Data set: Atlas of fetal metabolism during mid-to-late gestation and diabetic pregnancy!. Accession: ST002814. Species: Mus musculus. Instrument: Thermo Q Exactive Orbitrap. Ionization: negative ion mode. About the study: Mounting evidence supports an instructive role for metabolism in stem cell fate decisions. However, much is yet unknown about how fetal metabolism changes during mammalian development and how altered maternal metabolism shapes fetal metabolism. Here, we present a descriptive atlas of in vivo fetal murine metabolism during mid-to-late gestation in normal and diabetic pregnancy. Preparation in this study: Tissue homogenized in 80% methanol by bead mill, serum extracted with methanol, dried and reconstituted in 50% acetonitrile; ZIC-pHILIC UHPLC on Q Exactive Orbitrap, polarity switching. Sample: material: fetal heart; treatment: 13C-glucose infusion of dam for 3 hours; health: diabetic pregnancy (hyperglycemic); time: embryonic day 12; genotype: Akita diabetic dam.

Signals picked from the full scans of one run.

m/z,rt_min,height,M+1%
377.1402,15.22,1.5e4,-
182.8947,15.28,4.6e4,-
330.8787,15.28,9.2e3,-
325.1826,15.34,2.4e4,-
182.9984,15.34,2.3e4,-
183.0301,15.39,4.0e4,-
175.9315,15.39,1.6e4,-
142.9614,15.39,1.2e4,-
166.0761,15.39,1.0e4,-
149.0591,15.39,9.9e3,-
120.0438,15.39,9.0e3,-
478.7885,15.45,1.6e4,-
185.0283,15.51,1.1e4,-
264.1592,15.51,9.4e3,-
184.9516,15.62,3.7e4,-
184.9854,15.68,2.8e4,-
240.0210,15.68,1.3e4,-
250.0354,15.73,1.2e5,-
182.9956,15.73,4.6e4,-
78.9574,15.73,3.3e4,-
182.9355,15.79,1.1e5,-
182.8970,15.79,6.6e4,-
183.0000,15.79,1.5e4,-
190.9173,15.79,1.4e4,-
355.0961,15.79,1.3e4,-
166.0293,15.79,1.3e4,-
330.9119,15.79,1.2e4,-
121.0642,15.79,9.6e3,-
415.9897,15.79,9.6e3,-
248.0787,15.79,9.5e3,-
182.9275,15.85,3.9e4,-
184.9254,15.85,1.3e4,-
198.9479,15.91,1.4e4,-
173.9684,15.91,1.2e4,-
547.9521,15.91,9.9e3,-
165.9416,15.96,2.0e4,-
158.9743,15.96,1.7e4,-
284.0473,15.96,1.5e4,-
232.9356,15.96,9.7e3,-
182.9557,16.02,1.2e5,-
176.9405,16.02,3.6e4,-
288.0690,16.02,2.3e4,-
290.0156,16.02,1.5e4,-
447.9938,16.02,1.4e4,-
182.9869,16.08,7.9e4,-
182.9790,16.08,4.7e4,-
184.9427,16.08,1.5e4,-
182.9832,16.08,1.4e4,-
406.9003,16.14,2.6e4,-
268.0699,16.14,2.5e4,-
172.9158,16.14,1.6e4,-
270.8917,16.14,1.2e4,-
132.9826,16.14,9.3e3,-
250.9464,16.19,1.8e5,-
74.9922,16.19,4.0e4,-
184.9519,16.19,3.5e4,-
336.8662,16.19,1.9e4,-
266.0369,16.19,1.2e4,-
339.1981,16.19,9.3e3,-
207.0487,16.19,9.1e3,-
90.9697,16.25,1.7e5,-
371.9637,16.25,1.4e4,-
328.8859,16.25,1.3e4,-
280.9038,16.30,1.6e4,-
329.9229,16.30,1.6e4,-
141.9647,16.30,1.1e4,-
330.9204,16.30,9.0e3,-
184.9353,16.37,3.4e4,-
232.9482,16.37,1.8e4,-
188.9529,16.37,1.3e4,-
414.8430,16.37,1.1e4,-
268.9190,16.37,1.1e4,-
156.9414,16.42,1.9e5,-
182.9906,16.48,9.6e4,-
182.9373,16.48,7.3e4,-
314.8845,16.48,5.1e4,-
184.9873,16.48,3.2e4,-
156.9471,16.48,2.1e4,-
255.9174,16.48,1.4e4,-
184.9250,16.48,1.1e4,-
256.9145,16.48,1.1e4,-
271.9066,16.48,9.0e3,-
196.9397,16.54,1.4e4,-
292.9150,16.54,1.2e4,-
254.9178,16.59,1.3e5,-
183.0295,16.59,3.8e4,-
256.8892,16.59,1.8e4,-
297.1516,16.59,1.5e4,-
392.8614,16.59,1.1e4,-
101.9792,16.59,9.8e3,-
184.0598,16.59,9.7e3,-
251.0387,16.59,9.1e3,-
328.9234,16.65,8.6e4,-
168.9595,16.65,3.9e4,-
182.9967,16.65,3.2e4,-
305.9928,16.65,2.6e4,-
118.0073,16.65,1.5e4,-
366.0455,16.65,1.1e4,-
140.9639,16.70,8.4e4,-
154.9580,16.70,5.1e4,-
152.9819,16.70,1.8e4,-
234.9248,16.70,1.7e4,-
276.9253,16.70,1.3e4,-
192.9742,16.70,1.3e4,-
182.9236,16.70,1.1e4,-
207.9872,16.70,1.1e4,-
388.8519,16.70,9.7e3,-
288.8937,16.76,1.6e4,-
210.9247,16.76,1.1e4,-
346.8752,16.76,9.2e3,-
172.9687,16.82,1.9e5,-
184.9513,16.82,3.2e4,-
148.9602,16.82,1.8e4,-
176.9343,16.82,1.8e4,-
252.9426,16.82,1.8e4,-
194.9386,16.82,1.1e4,-
154.9705,16.88,3.1e4,-
332.8945,16.88,2.1e4,-
254.9298,16.88,2.1e4,-
251.9458,16.88,1.9e4,-
297.2419,16.88,1.0e4,-
194.9508,16.93,1.3e5,-
356.8656,16.93,1.2e4,-
158.0805,16.93,1.2e4,-
350.0185,16.93,1.0e4,-
114.9499,16.99,2.7e4,-
276.9000,16.99,2.2e4,-
212.9490,17.05,1.1e4,-
123.9447,17.10,3.5e4,-
234.9312,17.10,1.7e4,-
274.9174,17.10,1.3e4,-
296.8991,17.10,1.1e4,-
142.9944,17.10,9.0e3,-
182.8963,17.16,6.5e4,-
183.0301,17.16,4.1e4,-
156.9066,17.16,2.1e4,-
299.8620,17.16,1.4e4,-
296.8809,17.16,1.4e4,-
327.9834,17.16,1.2e4,-
182.9961,17.22,4.3e4,-
354.8768,17.22,3.9e4,-
294.9101,17.22,3.8e4,-
182.9435,17.22,3.0e4,-
354.0403,17.22,1.3e4,-
388.0275,17.22,1.2e4,-
248.0788,17.22,1.0e4,-
78.9574,17.27,2.7e4,-
316.0432,17.27,2.1e4,-
320.8891,17.27,1.6e4,-
322.8605,17.27,9.3e3,-
160.9082,17.27,9.1e3,-
182.9557,17.33,1.2e5,-
182.8986,17.33,3.2e4,-
182.9987,17.33,2.5e4,-
300.9030,17.33,2.3e4,-
194.9628,17.33,2.0e4,-
238.8888,17.33,1.5e4,-
182.9816,17.39,2.9e4,-
184.9426,17.39,1.4e4,-
290.0279,17.44,6.6e4,-
183.0273,17.44,4.3e4,-
182.9466,17.44,4.3e4,-
206.9359,17.44,1.5e4,-
280.8718,17.44,1.4e4,-
411.9561,17.44,1.1e4,-
222.9135,17.50,1.4e5,-
376.8586,17.50,2.7e4,-
342.8712,17.50,1.9e4,-
460.8405,17.50,1.3e4,-
208.9521,17.50,1.2e4,-
237.1329,17.50,1.1e4,-
294.9224,17.50,1.1e4,-
302.9041,17.50,1.0e4,-
120.9948,17.50,9.7e3,-
262.9066,17.55,6.2e4,-
231.9137,17.55,1.4e4,-
145.1217,17.55,1.3e4,-
272.0175,17.61,4.1e4,-
189.9570,17.61,1.4e4,-
183.0022,17.61,1.1e4,-
366.8743,17.61,1.0e4,-
234.9435,17.67,5.7e4,-
260.9224,17.67,2.3e4,-
355.9992,17.67,1.9e4,-
282.9035,17.67,1.2e4,-
410.8225,17.67,1.2e4,-
344.8512,17.67,1.2e4,-
235.9032,17.67,1.1e4,-
166.0602,17.67,9.5e3,-
274.9242,17.67,9.4e3,-
124.0387,17.67,9.1e3,-
182.9374,17.72,7.5e4,-
306.8959,17.72,3.3e4,-
316.8917,17.72,2.1e4,-
234.9557,17.72,1.7e4,-
258.9465,17.72,1.2e4,-
204.9117,17.78,1.0e5,-
224.9142,17.78,7.9e4,-
180.9565,17.78,7.4e4,15
185.0260,17.78,2.4e4,-
426.8529,17.78,1.9e4,-
172.0963,17.78,1.2e4,-
280.8808,17.78,1.0e4,-
298.9389,17.78,9.3e3,-
200.9558,17.84,1.8e5,-
312.0097,17.84,1.1e5,-
328.8775,17.84,8.7e4,-
244.9045,17.84,8.6e4,-
310.8762,17.84,8.3e4,-
246.9286,17.84,8.0e4,12
264.9071,17.84,6.6e4,-
312.9003,17.84,4.0e4,-
300.9152,17.84,4.0e4,-
288.8853,17.84,3.2e4,-
247.9106,17.84,1.6e4,-
382.8630,17.84,1.5e4,-
240.9486,17.84,1.3e4,-
271.9067,17.84,1.3e4,-
308.8808,17.84,1.2e4,-
393.9547,17.84,9.0e3,-
266.9279,17.89,1.3e5,-
377.9811,17.89,7.7e4,-
394.8486,17.89,7.5e4,-
330.8789,17.89,3.5e4,-
448.8344,17.89,2.7e4,-
292.9073,17.89,2.4e4,-
318.8862,17.89,2.2e4,-
505.9890,17.89,2.2e4,-
238.9118,17.89,2.1e4,-
239.9282,17.89,1.9e4,-
454.8379,17.89,1.6e4,-
335.8810,17.89,1.3e4,-
286.9210,17.89,1.3e4,-
368.8666,17.89,1.2e4,-
184.9274,17.89,1.1e4,-
421.8477,17.89,9.4e3,-
372.8915,17.95,1.1e5,-
332.8994,17.95,7.8e4,-
416.8402,17.95,7.3e4,-
350.8683,17.95,6.5e4,-
306.9202,17.95,5.7e4,-
370.8707,17.95,5.4e4,-
436.8424,17.95,4.6e4,-
434.8405,17.95,4.5e4,-
250.9193,17.95,4.5e4,-
456.8320,17.95,4.0e4,-
500.8117,17.95,3.8e4,-
417.9734,17.95,3.8e4,-
483.9446,17.95,3.1e4,-
352.8927,17.95,3.1e4,-
418.8639,17.95,3.0e4,-
146.9643,17.95,2.3e4,-
371.8681,17.95,2.2e4,-
378.8716,17.95,2.1e4,-
398.8703,17.95,1.8e4,-
527.9703,17.95,1.7e4,-
406.8788,17.95,1.4e4,-
338.8828,17.95,1.3e4,-
291.8939,18.01,9.7e4,-
364.8713,18.01,9.0e4,-
438.8630,18.01,8.0e4,-
344.8753,18.01,7.6e4,-
397.8573,18.01,7.6e4,-
417.8530,18.01,6.6e4,-
311.8897,18.01,6.6e4,-
450.8396,18.01,6.2e4,-
303.9008,18.01,5.8e4,-
336.8869,18.01,5.3e4,-
356.8831,18.01,5.1e4,-
409.8651,18.01,4.7e4,-
478.8551,18.01,4.7e4,-
389.8679,18.01,3.6e4,-
522.8029,18.01,3.3e4,-
258.9080,18.01,3.1e4,-
210.0789,18.01,2.7e4,-
432.8566,18.01,2.4e4,-
611.9533,18.01,2.4e4,-
840.6942,18.01,2.3e4,-
589.9083,18.01,2.2e4,-
458.8247,18.01,1.9e4,-
412.8839,18.01,1.8e4,-
670.7521,18.01,1.8e4,-
391.8653,18.01,1.7e4,-
406.8673,18.01,1.6e4,-
254.0691,18.01,1.5e4,-
524.8273,18.01,1.3e4,-
366.8833,18.06,6.1e4,-
505.8316,18.06,5.7e4,-
333.8967,18.06,5.3e4,-
558.8136,18.06,5.2e4,-
452.8503,18.06,5.1e4,-
419.8644,18.06,5.1e4,-
386.8787,18.06,5.0e4,-
556.8028,18.06,4.8e4,-
503.8212,18.06,4.8e4,-
399.8683,18.06,4.7e4,-
523.8170,18.06,4.7e4,-
495.8326,18.06,4.2e4,-
470.8346,18.06,4.2e4,-
462.8467,18.06,4.0e4,-
439.8605,18.06,3.9e4,-
485.8357,18.06,3.8e4,-
376.8631,18.06,3.6e4,-
184.9512,18.06,3.6e4,-
591.7991,18.06,3.5e4,-
396.8594,18.06,3.4e4,-
346.8865,18.06,3.3e4,-
472.8471,18.06,3.3e4,-
442.8500,18.06,3.1e4,-
373.8834,18.06,3.0e4,-
576.7987,18.06,2.9e4,-
661.7729,18.06,2.9e4,-
515.8284,18.06,2.9e4,-
384.8741,18.06,2.6e4,-
588.7904,18.06,2.5e4,-
568.8100,18.06,2.5e4,-
578.8107,18.06,2.5e4,-
800.7212,18.06,2.5e4,-
548.8152,18.06,2.5e4,-
555.8048,18.06,2.5e4,-
482.8259,18.06,2.2e4,-
544.8264,18.06,1.7e4,-
182.9899,18.12,9.1e4,-
348.3856,18.12,8.4e4,57
538.8174,18.12,4.7e4,-
644.7817,18.12,4.2e4,-
101.9791,18.12,4.1e4,-
768.7311,18.12,3.2e4,-
664.7776,18.12,2.8e4,-
611.7962,18.12,2.5e4,-
803.7311,18.12,2.4e4,-
641.7737,18.12,2.0e4,-
654.7841,18.17,1.7e5,-
100.9796,18.17,6.9e4,-
560.3129,18.17,5.2e4,71
970.6751,18.17,3.4e4,-
507.8328,18.17,3.3e4,-
184.9349,18.17,3.2e4,-
788.7337,18.17,2.8e4,-
919.6939,18.17,2.6e4,-
697.7633,18.17,2.6e4,-
775.4057,18.17,2.3e4,-
844.0704,18.17,2.1e4,-
508.8336,18.17,1.8e4,-
152.0700,18.17,1.7e4,-
193.1064,18.17,1.6e4,-
269.2110,18.17,1.3e4,-
96.9865,18.23,2.2e5,-
683.4357,18.23,1.4e5,-
453.8476,18.23,1.3e5,-
696.7726,18.23,1.0e5,-
789.3998,18.23,9.8e4,-
601.8018,18.23,9.1e4,-
368.3818,18.23,8.6e4,66
666.2765,18.23,7.5e4,71
950.6827,18.23,7.2e4,23
866.7123,18.23,6.9e4,-
813.7295,18.23,6.1e4,-
739.2545,18.23,6.1e4,98
643.7934,18.23,5.6e4,-
782.0717,18.23,4.0e4,-
833.7399,18.23,3.7e4,-
648.1143,18.23,3.5e4,-
719.0922,18.23,3.1e4,-
716.7843,18.23,2.7e4,-
621.8117,18.23,2.6e4,-
704.1028,18.23,2.4e4,-
79.8628,18.23,2.1e4,-
236.1724,18.23,1.9e4,-
774.7446,18.23,1.9e4,-
632.7882,18.29,2.2e5,-
771.7390,18.29,2.1e5,-
791.7351,18.29,1.8e5,-
908.7014,18.29,1.3e5,-
802.7354,18.29,1.2e5,-
732.0891,18.29,1.1e5,-
844.7171,18.29,1.1e5,-
526.8249,18.29,1.1e5,-
401.3676,18.29,1.1e5,-
613.2948,18.29,8.3e4,87
188.9276,18.29,6.9e4,-
652.7863,18.29,5.7e4,-
686.2722,18.29,5.5e4,84
143.0308,18.29,5.0e4,-
122.9845,18.29,4.8e4,-
160.9631,18.29,4.6e4,-
758.7478,18.29,4.5e4,-
590.8119,18.29,4.3e4,-
184.9929,18.29,4.3e4,-
825.2222,18.29,3.9e4,-
780.7561,18.29,3.8e4,-
295.4037,18.29,3.7e4,-
389.8754,18.29,3.6e4,-
184.9870,18.29,3.5e4,-
655.2853,18.29,3.3e4,-
633.2916,18.29,3.0e4,-
91.6373,18.29,3.0e4,-
878.2047,18.29,2.9e4,-
674.7931,18.29,2.8e4,-
399.8818,18.29,2.7e4,-
